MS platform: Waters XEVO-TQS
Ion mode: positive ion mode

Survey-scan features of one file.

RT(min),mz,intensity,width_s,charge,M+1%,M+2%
0.11,460.608,1.1e7,5,-,-,-
0.14,798.831,1.0e7,11,-,-,-
0.18,306.332,9.9e6,7,-,-,-
0.19,798.895,9.4e6,10,-,-,-
0.21,180.727,1.0e7,14,-,-,-
0.26,402.611,1.2e7,23,-,-,-
0.26,834.226,1.1e7,18,-,-,-
0.28,335.332,9.3e6,8,-,-,-
0.34,181.239,1.0e7,15,-,-,-
0.35,335.268,1.1e7,12,-,-,-
0.35,306.268,1.1e7,15,-,-,-
0.35,267.794,1.1e7,13,-,-,-
0.39,750.954,1.0e7,13,-,-,-
0.39,460.608,9.8e6,6,-,-,-
0.41,335.140,1.2e7,14,-,-,-
0.41,335.012,1.0e7,19,-,-,-
0.44,761.003,1.1e7,26,-,-,-
0.46,335.076,1.0e7,20,-,-,-
0.46,750.826,9.5e6,8,-,-,-
0.48,570.003,9.9e6,10,-,-,-
0.49,761.195,9.9e6,10,-,-,-
0.51,325.857,1.1e7,4,-,-,-
0.53,334.884,1.2e7,6,-,-,-
0.81,335.268,1.2e7,10,-,-,-
0.85,91.095,1.1e7,10,-,-,-
0.88,334.948,1.1e7,30,-,-,-
0.90,687.139,1.1e7,10,-,-,-
0.95,612.377,1.2e7,12,-,-,-
1.01,542.222,9.6e6,8,-,-,-
1.04,180.791,1.2e7,25,-,-,-
1.06,306.268,9.9e6,10,-,-,-
1.09,542.478,1.1e7,10,-,-,-
1.09,570.707,1.1e7,25,-,-,-
1.11,542.158,1.0e7,11,-,-,-
1.13,91.031,1.1e7,17,-,-,-
1.15,535.501,1.1e7,24,-,-,-
1.18,761.131,1.1e7,21,-,-,-
1.18,335.268,1.0e7,20,-,-,-
1.20,306.140,1.0e7,11,-,-,-
1.20,542.286,9.3e6,5,-,-,-
1.22,570.643,1.2e7,67,-,-,-
1.22,834.226,1.1e7,22,-,-,-
1.27,834.098,1.1e7,22,-,-,-
1.31,834.162,1.2e7,22,-,-,-
1.31,761.259,1.0e7,5,-,-,-
1.32,687.203,9.2e6,11,-,-,-
1.43,335.076,1.1e7,25,-,-,-
1.45,761.067,1.2e7,114,-,-,-
1.46,306.140,1.1e7,14,-,-,-
1.50,335.204,1.1e7,31,-,-,-
1.50,570.003,1.0e7,6,-,-,-
1.50,488.069,9.1e6,12,-,-,-
1.53,760.939,1.0e7,18,-,-,-
1.53,570.707,1.0e7,24,-,-,-
1.53,542.094,9.3e6,8,-,-,-
1.59,268.562,1.1e7,41,-,-,-
1.59,335.332,1.1e7,20,-,-,-
1.59,90.903,9.3e6,18,-,-,-
1.64,335.268,1.0e7,23,-,-,-
1.66,335.140,1.0e7,19,-,-,-
1.68,834.162,1.1e7,22,-,-,-
1.69,91.031,9.7e6,13,-,-,-
1.71,535.501,8.8e6,10,-,-,-
1.75,488.389,9.4e6,5,-,-,-
1.78,90.967,1.1e7,26,-,-,-
1.78,834.098,1.1e7,32,-,-,-
1.78,570.003,9.8e6,10,-,-,-
1.82,267.794,1.2e7,41,-,-,-
1.82,536.333,1.1e7,11,-,-,-
1.85,346.150,1.1e7,7,-,-,-
1.87,388.720,1.1e7,10,-,-,-
1.92,761.131,1.0e7,37,-,-,-
1.92,570.707,1.0e7,13,-,-,-
1.92,488.069,9.4e6,14,-,-,-
1.92,799.087,9.2e6,13,-,-,-
1.98,334.884,1.1e7,176,-,-,-
1.99,460.608,1.1e7,23,-,-,-
1.99,570.003,9.8e6,7,-,-,-
2.01,570.067,1.1e7,35,-,-,-
2.03,335.076,1.1e7,30,-,-,-
2.03,335.268,1.0e7,10,-,-,-
2.03,612.313,9.8e6,11,-,-,-
2.05,91.159,9.9e6,13,-,-,-
2.05,751.146,9.4e6,12,-,-,-
2.05,346.086,8.9e6,11,-,-,-
2.06,570.643,1.0e7,54,-,-,-
2.08,335.332,9.9e6,5,-,-,-
2.08,267.794,9.8e6,8,-,-,-
2.13,268.562,1.1e7,80,-,-,-
2.15,799.215,9.1e6,6,-,-,-
2.19,710.054,9.2e6,12,-,-,-
2.19,709.925,9.0e6,6,-,-,-
2.19,402.611,8.7e6,7,-,-,-
2.20,91.031,1.0e7,15,-,-,-
2.22,687.203,9.1e6,7,-,-,-
2.26,91.159,1.0e7,4,-,-,-
2.28,799.407,1.1e7,14,-,-,-
2.28,761.131,1.0e7,6,-,-,-
2.31,570.131,1.1e7,106,-,-,-
2.31,306.140,9.1e6,10,-,-,-
